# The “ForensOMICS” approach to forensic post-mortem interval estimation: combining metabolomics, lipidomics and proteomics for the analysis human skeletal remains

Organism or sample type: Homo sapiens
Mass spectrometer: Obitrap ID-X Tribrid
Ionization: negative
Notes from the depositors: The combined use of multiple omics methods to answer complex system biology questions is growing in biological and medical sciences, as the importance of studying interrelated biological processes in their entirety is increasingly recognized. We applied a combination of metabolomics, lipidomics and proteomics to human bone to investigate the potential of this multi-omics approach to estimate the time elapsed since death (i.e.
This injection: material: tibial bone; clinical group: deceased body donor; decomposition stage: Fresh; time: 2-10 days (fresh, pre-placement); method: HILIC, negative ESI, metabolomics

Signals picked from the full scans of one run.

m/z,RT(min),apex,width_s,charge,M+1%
717.5660,10.44,6.0e4,9,-,-
981.6735,10.44,5.4e4,22,-,-
747.5976,10.44,5.3e4,8,-,-
831.6529,10.44,4.7e4,15,-,-
943.8129,10.44,4.7e4,6,-,-
793.6082,10.44,4.6e4,50,-,-
957.6475,10.44,4.5e4,32,-,-
940.6285,10.44,4.5e4,7,-,-
1029.8325,10.44,4.5e4,8,1,64
1077.8386,10.44,4.4e4,9,1,77
648.6257,10.45,2.6e5,5,1,47
824.5908,10.45,1.6e5,5,1,44
1044.6995,10.45,5.6e4,35,-,-
922.7439,10.45,5.4e4,10,-,-
700.8520,10.45,4.6e4,5,-,-
760.6118,10.46,1.2e5,6,-,-
752.5911,10.46,5.5e4,6,-,-
830.6073,10.47,7.0e4,5,1,39
730.5517,10.47,4.9e4,6,-,-
733.6440,10.47,1.6e5,6,1,58
788.6408,10.47,1.0e5,7,1,48
995.8078,10.48,1.1e5,13,1,66
1021.8244,10.49,2.7e5,14,1,60
942.8087,10.49,7.9e4,5,-,-
777.5895,10.49,6.2e4,37,1,67
895.5794,10.50,6.4e4,47,-,-
917.7419,10.53,2.1e5,11,1,66
677.5492,10.53,1.2e5,5,1,50
692.6540,10.53,6.5e4,4,1,47
947.7516,10.54,2.1e5,11,1,56
943.7569,10.55,1.8e5,11,1,83
359.2607,10.55,7.7e4,29,-,-
796.7009,10.56,4.8e4,4,1,40
766.6905,10.61,1.3e5,6,1,69
698.6198,10.61,1.1e5,4,1,53
686.6198,10.64,9.3e4,4,1,42
740.6749,10.66,2.5e5,5,1,57
666.6385,10.67,4.6e4,5,1,55
770.6851,10.68,8.7e4,5,1,48
899.7073,10.69,8.8e4,14,1,65
738.6594,10.69,8.1e4,6,1,61
954.7421,10.73,1.4e5,16,-,-
446.2613,10.74,4.9e4,53,-,-
987.7838,10.75,2.1e5,21,1,71
767.5764,10.75,4.6e4,7,1,22
978.7585,10.76,1.2e5,14,-,-
955.7451,10.77,5.1e4,9,-,-
780.7060,10.86,4.7e4,6,1,58
945.7725,10.88,7.8e4,11,-,-
919.7558,10.88,5.5e4,18,1,72
911.7345,10.89,9.8e4,21,1,57
710.6643,10.89,7.4e4,5,1,53
754.6902,10.90,1.2e5,5,1,51
784.7008,10.92,1.5e5,5,1,63
949.7676,10.92,6.4e4,13,1,60
946.7761,10.92,4.9e4,7,1,36
680.6538,10.93,2.1e5,5,1,47
752.6750,10.94,4.4e4,4,1,38
712.6357,10.97,1.1e5,5,1,53
794.7217,11.09,1.4e5,5,-,-
694.6691,11.09,5.3e4,5,1,40
754.5475,11.11,1.2e5,52,-,-
954.7576,11.11,1.2e5,12,-,-
820.7367,11.11,9.0e4,6,1,52
784.6931,11.11,5.2e4,5,1,78
795.7249,11.12,7.0e4,5,1,27
927.7376,11.12,6.3e4,11,1,50
938.7689,11.12,7.4e4,13,1,40
953.7539,11.13,1.5e5,12,-,-
955.7553,11.13,8.8e4,11,1,51
756.5454,11.13,6.4e4,21,1,39
724.6801,11.14,1.6e5,5,1,47
758.6768,11.14,9.6e4,5,1,56
832.5636,11.14,8.7e4,76,-,-
980.7712,11.14,5.2e4,14,-,-
755.5440,11.16,1.1e5,54,-,-
989.7931,11.16,9.0e4,41,1,68
798.7165,11.16,7.7e4,5,1,55
753.5451,11.17,2.0e5,53,-,-
766.6903,11.17,6.6e4,5,1,54
846.7520,11.17,5.7e4,9,1,78
919.5978,11.17,4.8e4,20,-,-
736.6802,11.21,5.9e4,5,1,54
560.3470,11.21,5.4e4,14,-,-
570.8430,11.21,4.7e4,63,-,-
831.5610,11.22,1.5e5,76,-,-
483.3262,11.25,6.1e4,19,-,-
439.2818,11.26,6.0e4,18,-,-
718.8530,11.29,6.9e4,24,-,-
411.2685,11.29,5.0e4,18,-,-
759.6134,11.29,4.5e4,24,-,-
825.5844,11.30,1.0e5,17,1,59
844.6310,11.30,7.6e4,20,1,79
873.6075,11.31,2.5e5,21,1,69
820.7367,11.31,8.2e4,5,1,66
911.6772,11.31,6.0e4,17,1,53
920.5988,11.31,5.1e4,17,-,-
1119.8825,11.31,4.4e4,16,-,-
867.6311,11.32,1.7e5,20,1,64
822.6107,11.32,1.1e5,21,1,72
846.7523,11.32,1.0e5,6,1,70
780.8231,11.32,5.0e4,23,-,-
712.8361,11.33,6.9e4,24,-,-
530.3683,11.33,5.8e4,55,-,-
909.6776,11.34,8.2e4,16,1,77
481.3288,11.35,1.7e5,21,1,31
945.6446,11.35,5.0e4,17,-,-
772.6928,11.36,4.6e4,4,1,55
782.7213,11.39,1.2e5,5,1,51
738.6957,11.39,8.0e4,5,1,43
812.7317,11.39,7.6e4,5,1,46
750.6953,11.45,7.4e4,5,1,52
822.7527,11.56,1.2e5,5,1,64
848.7680,11.57,2.1e5,5,1,62
726.3847,11.57,4.5e4,22,-,-
838.7387,11.57,4.4e4,5,1,56
494.8337,11.60,4.4e4,24,-,-
634.8199,11.61,5.3e4,23,-,-
796.7370,11.62,2.4e5,5,1,44
752.7111,11.62,1.3e5,5,1,47
640.8368,11.62,7.0e4,23,-,-
786.7081,11.63,7.7e4,5,1,53
718.8530,11.66,6.5e4,22,-,-
799.5925,11.66,5.1e4,17,-,-
582.8784,11.69,2.0e5,57,-,-
823.6165,11.69,7.7e4,19,1,50
798.5925,11.70,1.1e5,19,-,-
510.8792,11.70,8.4e4,54,-,-
559.3446,11.71,1.4e5,27,-,-
517.2979,11.71,6.6e4,20,-,-
875.6107,11.72,7.1e4,20,1,32
439.2817,11.73,7.5e4,19,-,-
588.8954,11.73,7.4e4,54,-,-
844.6311,11.73,6.2e4,19,-,-
708.8240,11.73,5.2e4,21,-,-
508.3477,11.74,8.7e4,20,1,36
867.6310,11.75,2.3e5,19,1,70
436.8750,11.75,1.3e5,60,-,-
572.8496,11.75,1.1e5,24,-,-
753.5451,11.75,9.8e4,21,-,-
394.2612,11.75,9.1e4,22,-,-
648.3685,11.75,5.9e4,21,-,-
796.5945,11.76,2.5e5,20,-,-
797.5912,11.76,2.1e5,20,-,-
368.2453,11.76,1.1e5,21,-,-
825.5843,11.76,9.5e4,19,-,-
822.6107,11.76,9.2e4,19,-,-
827.5838,11.76,8.4e4,16,-,-
870.6314,11.76,7.9e4,16,1,58
755.5441,11.76,5.0e4,17,-,-
702.8071,11.76,4.6e4,20,-,-
514.8913,11.77,2.5e5,66,-,-
481.3288,11.77,2.0e5,18,1,35
576.8614,11.77,1.6e5,61,-,-
442.8920,11.77,1.0e5,59,-,-
911.6775,11.77,8.0e4,16,-,-
578.8663,11.77,7.3e4,23,-,-
977.7578,11.77,5.9e4,17,1,85
636.8216,11.77,4.7e4,21,-,-
370.2424,11.77,4.6e4,23,-,-
562.8206,11.77,4.6e4,23,-,-
909.6776,11.78,1.2e5,19,-,-
520.9082,11.78,1.2e5,59,-,-
650.8659,11.78,1.1e5,23,-,-
848.7673,11.78,5.4e4,5,1,73
370.8850,11.78,5.3e4,58,-,-
644.8488,11.79,1.1e5,25,-,-
894.6496,11.79,6.1e4,15,1,76
498.8456,11.79,6.0e4,58,-,-
411.2685,11.79,4.6e4,17,1,30
869.6306,11.80,1.4e5,19,-,-
504.8626,11.80,1.2e5,57,-,-
912.6789,11.80,4.5e4,19,1,41
910.6801,11.81,8.5e4,17,-,-
945.6445,11.81,7.5e4,16,-,-
826.5865,11.81,7.2e4,16,-,-
566.8327,11.82,6.1e4,27,-,-
754.5474,11.82,5.9e4,19,-,-
430.8581,11.84,4.5e4,61,-,-
810.7529,11.85,6.0e4,5,1,65
438.8723,11.85,4.6e4,52,-,-
766.7267,11.86,4.7e4,5,1,64
778.7267,11.95,4.4e4,5,1,55
520.9082,12.06,1.2e5,21,1,10
430.8580,12.06,4.7e4,24,-,-
582.8784,12.07,1.8e5,20,-,-
452.9208,12.07,1.7e5,24,-,-
508.8743,12.07,1.7e5,24,-,-
498.8456,12.07,6.0e4,21,-,-
494.8337,12.07,4.5e4,19,-,-
576.8614,12.08,1.5e5,21,-,-
824.7685,12.09,9.2e4,5,1,58
588.8953,12.09,8.7e4,20,-,-
780.7423,12.10,1.2e5,5,1,48
506.8599,12.12,4.9e4,20,-,-
566.8327,12.13,6.3e4,20,-,-
504.8627,12.15,1.3e5,21,1,10
648.3685,12.15,5.7e4,16,-,-
517.2978,12.15,5.6e4,20,1,36
684.4231,12.15,5.2e4,17,-,-
